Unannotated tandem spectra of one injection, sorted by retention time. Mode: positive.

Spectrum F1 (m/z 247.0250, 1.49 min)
(84.9602,1000) (102.9706,88) (162.9737,205) (169.0112,156) (180.9843,452) (187.0218,436) (198.9952,79) (205.0324,65)

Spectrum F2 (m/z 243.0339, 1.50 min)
(74.9315,586) (131.0017,27) (149.0122,33) (158.9824,188) (176.9930,1000) (195.0036,767) (200.0094,28) (204.9695,21)

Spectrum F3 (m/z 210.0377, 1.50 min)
(84.9602,1000) (102.9706,120) (120.9812,22) (169.0113,143) (187.0219,482) (205.0323,80)

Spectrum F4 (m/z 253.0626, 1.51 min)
(84.9602,1000) (102.9706,50) (169.0112,596) (187.0218,756) (205.0323,70)

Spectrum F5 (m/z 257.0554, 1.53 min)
(84.9602,132) (86.9562,31) (88.9531,1000) (106.9635,107) (171.0065,35) (173.0041,334) (189.0172,98) (191.0146,886) (209.0254,130) (214.0307,33)

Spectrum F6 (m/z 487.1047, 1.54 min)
(58.9610,155) (84.9600,136) (143.0120,442) (161.0226,1000) (179.0334,432) (206.9284,107) (227.0633,263) (232.9278,236) (245.0739,104) (250.9378,191)

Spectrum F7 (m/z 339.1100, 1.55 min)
(84.9602,593) (102.9709,65) (169.0113,396) (171.0071,182) (187.0219,1000) (188.9557,152) (189.0186,461) (205.0325,139) (206.9665,170) (255.0543,72)

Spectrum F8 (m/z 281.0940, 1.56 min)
(112.9913,347) (131.0016,681) (149.0121,685) (167.0227,129) (172.0281,20) (197.0426,282) (215.0531,1000) (233.0636,140) (238.0691,36)

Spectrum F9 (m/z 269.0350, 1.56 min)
(66.0427,81) (72.9377,49) (89.9404,117) (90.9482,71) (140.9938,705) (156.9888,476) (159.0043,663) (174.9994,237) (184.9836,498) (202.9941,1000)

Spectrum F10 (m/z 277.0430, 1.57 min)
(66.0427,362) (80.9456,38) (84.9602,52) (116.9664,61) (182.0007,57) (183.0071,245) (197.9942,66) (210.9533,65) (211.0021,1000) (277.0429,43)

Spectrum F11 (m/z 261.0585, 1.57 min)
(56.9654,77) (84.9603,103) (92.9500,582) (131.0016,482) (149.0121,1000) (167.0227,261) (177.0070,732) (194.9631,94) (195.0134,630) (213.0223,92)

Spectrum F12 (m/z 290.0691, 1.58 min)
(121.9664,401) (139.9768,584) (157.9874,461) (174.0139,92) (175.9981,83) (178.0386,87) (206.0175,249) (206.0346,62) (224.0280,1000) (242.0390,167)

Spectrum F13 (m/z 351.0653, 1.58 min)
(171.0440,127) (190.9884,59) (200.9727,104) (218.9836,1000) (229.0148,28) (256.9037,63) (267.0116,41) (274.9145,55) (285.0242,739) (330.8629,28)

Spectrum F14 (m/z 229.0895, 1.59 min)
(66.0427,133) (84.9602,63) (85.0594,31) (145.0377,34) (163.0150,58) (163.0485,1000) (181.0229,121) (187.0222,31) (210.0725,31) (229.0897,135)

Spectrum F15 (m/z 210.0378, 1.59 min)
(66.0427,21) (84.9602,1000) (102.9706,128) (117.0011,23) (120.9809,26) (159.0269,24) (169.0112,160) (187.0218,521) (205.0324,91) (210.0378,25)

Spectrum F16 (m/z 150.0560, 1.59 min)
(56.9655,201) (85.0594,1000) (93.0178,133) (108.0117,93) (117.0170,635) (117.0320,173) (126.0226,125) (126.0380,695) (131.0017,148) (135.0432,51)

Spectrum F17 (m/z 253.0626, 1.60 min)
(84.9602,1000) (102.9706,53) (169.0113,638) (187.0218,815) (205.0324,71)

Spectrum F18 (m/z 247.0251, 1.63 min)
(84.9602,1000) (102.9706,108) (162.9737,209) (169.0113,155) (180.9842,508) (181.0098,26) (187.0218,492) (198.9949,85) (205.0325,74)

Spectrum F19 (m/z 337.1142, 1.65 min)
(84.9602,410) (102.9705,23) (169.0112,588) (187.0218,1000) (205.0324,126) (210.0377,25) (253.0632,88)

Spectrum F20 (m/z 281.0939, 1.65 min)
(112.9913,341) (131.0016,686) (149.0121,644) (167.0227,116) (172.0284,25) (197.0425,263) (215.0531,1000) (233.0636,152) (238.0688,45)

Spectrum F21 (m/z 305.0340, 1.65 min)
(66.0426,194) (136.9312,308) (141.0164,208) (154.9418,503) (159.0269,207) (172.9525,607) (190.9631,183) (238.9923,1000) (239.0343,262) (257.0004,376)

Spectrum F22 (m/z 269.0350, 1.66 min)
(66.0427,79) (89.9404,111) (90.9482,74) (107.9508,52) (140.9938,735) (156.9888,507) (159.0044,708) (174.9994,236) (184.9837,507) (202.9942,1000)

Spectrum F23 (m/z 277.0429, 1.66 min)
(66.0427,335) (84.9602,36) (116.9664,57) (182.0006,56) (183.0072,234) (197.9942,66) (210.9537,52) (211.0021,1000) (228.9615,35) (277.0431,44)

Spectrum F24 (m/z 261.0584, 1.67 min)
(56.9655,80) (84.9603,95) (92.9501,311) (131.0017,481) (149.0121,1000) (167.0227,301) (177.0071,886) (187.0215,67) (194.9632,86) (195.0156,474)

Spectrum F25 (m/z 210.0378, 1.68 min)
(66.0427,25) (84.9602,1000) (102.9706,96) (117.0013,24) (126.0066,26) (159.0271,20) (161.9989,24) (169.0112,135) (187.0217,421) (205.0323,70)

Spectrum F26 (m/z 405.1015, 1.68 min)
(84.9600,112) (143.0121,561) (161.0226,1000) (163.0179,77) (179.0329,288) (227.0634,387) (245.0741,99) (255.0101,259) (273.0202,160) (321.0496,81)

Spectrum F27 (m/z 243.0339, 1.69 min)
(74.9315,637) (84.9603,44) (131.0015,46) (149.0121,47) (158.9824,208) (176.9930,1000) (195.0036,848) (200.0096,34) (204.9691,32) (216.9704,22)

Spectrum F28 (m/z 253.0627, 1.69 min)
(84.9602,1000) (102.9706,50) (169.0112,578) (187.0218,746) (205.0323,71)

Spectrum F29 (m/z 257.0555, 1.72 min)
(84.9602,128) (88.9531,1000) (106.9635,108) (171.0065,38) (173.0042,331) (189.0172,103) (191.0147,974) (200.0036,32) (209.0255,154) (214.0309,38)

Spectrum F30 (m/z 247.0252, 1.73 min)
(84.9602,1000) (102.9705,102) (162.9738,192) (169.0113,148) (180.9843,458) (181.0104,36) (182.0181,27) (187.0219,431) (198.9952,87) (205.0322,75)

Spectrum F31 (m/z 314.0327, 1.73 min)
(66.0427,61) (68.0568,1000) (71.9299,71) (84.9603,126) (156.9891,147) (174.9996,86) (184.9850,129) (229.9813,432) (247.9892,85) (265.9145,49)

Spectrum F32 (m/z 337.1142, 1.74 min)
(84.9603,421) (102.9706,31) (169.0114,464) (187.0219,1000) (205.0325,146) (210.0382,27) (253.0629,77)

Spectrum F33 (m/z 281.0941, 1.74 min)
(112.9913,306) (131.0016,628) (149.0121,629) (167.0227,119) (197.0426,264) (215.0531,1000) (233.0637,153) (238.0686,40) (266.9998,28)

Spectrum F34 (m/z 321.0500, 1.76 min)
(58.9611,83) (84.9603,69) (143.0121,469) (161.0226,1000) (179.0332,322) (187.0219,88) (227.0635,139) (255.0086,106) (273.0200,83) (288.0526,81)

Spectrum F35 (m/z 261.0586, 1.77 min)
(56.9655,70) (84.9602,84) (92.9501,200) (131.0017,457) (149.0122,1000) (167.0227,260) (177.0071,774) (187.0219,67) (194.9632,67) (195.0163,385)

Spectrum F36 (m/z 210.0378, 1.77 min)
(66.0426,27) (84.9602,1000) (102.9706,111) (117.0013,22) (120.9810,20) (141.0168,22) (169.0113,143) (187.0219,430) (205.0321,68)

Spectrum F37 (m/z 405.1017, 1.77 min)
(58.9612,60) (84.9604,89) (143.0120,565) (161.0226,1000) (179.0333,332) (227.0637,378) (245.0733,89) (255.0092,301) (273.0187,255) (321.0487,76)

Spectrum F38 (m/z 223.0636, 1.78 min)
(66.0427,449) (84.9602,1000) (165.9846,477) (174.9903,299) (187.0220,508) (190.0015,236) (199.0059,356) (209.0113,264) (211.0018,806) (223.0637,414)

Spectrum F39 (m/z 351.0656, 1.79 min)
(84.9601,91) (171.0440,125) (200.9728,154) (218.9837,1000) (229.0151,120) (247.0261,103) (256.9036,164) (274.9091,128) (285.0242,633) (302.9415,93)

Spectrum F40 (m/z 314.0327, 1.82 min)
(66.0427,67) (68.0568,1000) (71.9300,77) (84.9601,119) (156.9891,172) (174.9993,97) (184.9847,133) (202.0397,63) (229.9812,386) (247.9909,74)

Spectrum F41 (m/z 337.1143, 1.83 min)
(84.9602,342) (102.9707,36) (169.0112,405) (187.0218,1000) (205.0325,152) (210.0377,34) (253.0629,76)

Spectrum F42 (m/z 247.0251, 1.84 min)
(84.9602,1000) (102.9706,104) (162.9736,207) (169.0114,151) (180.9843,423) (181.0107,56) (187.0218,466) (198.9946,81) (205.0329,84) (217.1009,54)

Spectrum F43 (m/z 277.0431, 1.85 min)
(66.0427,356) (80.9456,34) (84.9602,30) (116.9664,49) (182.0009,54) (183.0072,230) (197.9943,63) (210.9541,42) (211.0021,1000) (277.0432,45)

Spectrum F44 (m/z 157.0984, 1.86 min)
(56.9655,36) (66.0427,67) (70.9810,26) (73.0474,607) (85.0594,49) (91.0578,836) (114.0736,24) (122.0431,22) (124.0394,29) (157.0983,1000)

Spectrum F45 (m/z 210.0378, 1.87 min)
(66.0426,34) (84.9602,1000) (85.0594,21) (102.9706,107) (120.9813,20) (159.0271,21) (161.9987,21) (169.0111,125) (187.0218,417) (205.0322,67)

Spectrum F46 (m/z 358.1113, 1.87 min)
(84.9605,117) (160.0277,228) (184.0286,117) (202.0386,1000) (220.0494,629) (230.0336,194) (246.0656,318) (248.0455,107) (274.0602,417) (316.0563,437)

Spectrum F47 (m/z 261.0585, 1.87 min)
(56.9655,76) (84.9602,110) (92.9500,140) (131.0017,477) (149.0121,1000) (167.0227,262) (177.0070,765) (187.0214,59) (194.9628,64) (195.0169,331)

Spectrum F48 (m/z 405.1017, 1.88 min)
(58.9612,78) (143.0122,472) (161.0227,1000) (179.0328,338) (187.0215,55) (223.9645,78) (227.0636,412) (245.0749,104) (255.0092,318) (273.0203,175)

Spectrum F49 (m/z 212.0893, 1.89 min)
(56.9654,88) (66.0426,90) (84.9602,863) (85.0594,86) (102.9706,84) (146.0142,79) (169.0116,76) (187.0218,206) (189.0178,162) (212.0894,1000)

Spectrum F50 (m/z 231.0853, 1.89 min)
(66.0426,154) (84.9602,194) (149.0449,248) (156.9888,74) (165.0443,1000) (167.0555,641) (174.8998,56) (192.9111,113) (212.0684,58) (231.0851,291)

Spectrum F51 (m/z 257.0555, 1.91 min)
(84.9602,134) (88.9531,1000) (106.9634,108) (165.9846,32) (171.0063,34) (173.0041,286) (189.0169,91) (191.0146,916) (209.0254,164) (214.0307,32)

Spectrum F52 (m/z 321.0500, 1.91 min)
(58.9611,84) (84.9603,47) (143.0121,441) (161.0226,1000) (179.0331,299) (187.0215,48) (227.0635,135) (255.0091,87) (273.0198,65) (288.0518,75)

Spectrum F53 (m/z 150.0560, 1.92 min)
(56.9655,198) (67.0172,39) (85.0594,1000) (98.9759,31) (105.0701,37) (112.9913,38) (117.0170,111) (117.0335,39) (126.0379,117) (131.0017,150)

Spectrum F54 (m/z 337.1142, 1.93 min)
(84.9602,427) (102.9707,48) (169.0112,430) (187.0218,1000) (205.0325,156) (210.0379,41) (253.0634,77)

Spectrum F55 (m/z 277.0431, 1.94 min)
(66.0427,350) (80.9456,35) (84.9603,28) (116.9664,59) (182.0008,54) (183.0072,235) (197.9944,61) (210.9548,31) (211.0021,1000) (277.0432,44)

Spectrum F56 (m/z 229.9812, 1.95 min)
(55.9351,80) (66.0427,136) (68.0567,1000) (71.9299,104) (84.9602,64) (90.9483,78) (120.9377,65) (138.9476,72) (156.9889,308) (174.9992,211)

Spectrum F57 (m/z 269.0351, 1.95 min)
(66.0426,92) (89.9404,112) (90.9480,60) (107.9508,51) (140.9938,682) (156.9888,488) (159.0043,684) (174.9993,245) (184.9836,462) (202.9941,1000)

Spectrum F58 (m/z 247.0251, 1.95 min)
(84.9602,1000) (102.9705,111) (162.9736,212) (169.0112,174) (180.9843,448) (181.0105,101) (187.0219,485) (187.9610,64) (198.9951,89) (205.0326,64)

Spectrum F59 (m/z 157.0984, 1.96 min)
(56.9655,47) (66.0427,76) (70.9810,34) (73.0474,618) (85.0594,63) (91.0578,862) (112.0760,21) (114.0736,25) (139.0561,22) (157.0984,1000)

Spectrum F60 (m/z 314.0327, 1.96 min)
(66.0429,66) (68.0567,1000) (71.9301,73) (84.9604,89) (156.9887,225) (174.9989,126) (184.9850,108) (229.9810,406) (230.0188,52) (247.9923,62)

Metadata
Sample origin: Rivularia sp.
Mass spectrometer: Q Exactive HF
This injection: material: cyanobacterial biofilm crude extract
Dataset: Native Metabolomics - Chymotrypsin Binding Validation Experiments
Tags: Native Metabolomics, Protease Binder, Protein-Metabolite Interaction
Accession: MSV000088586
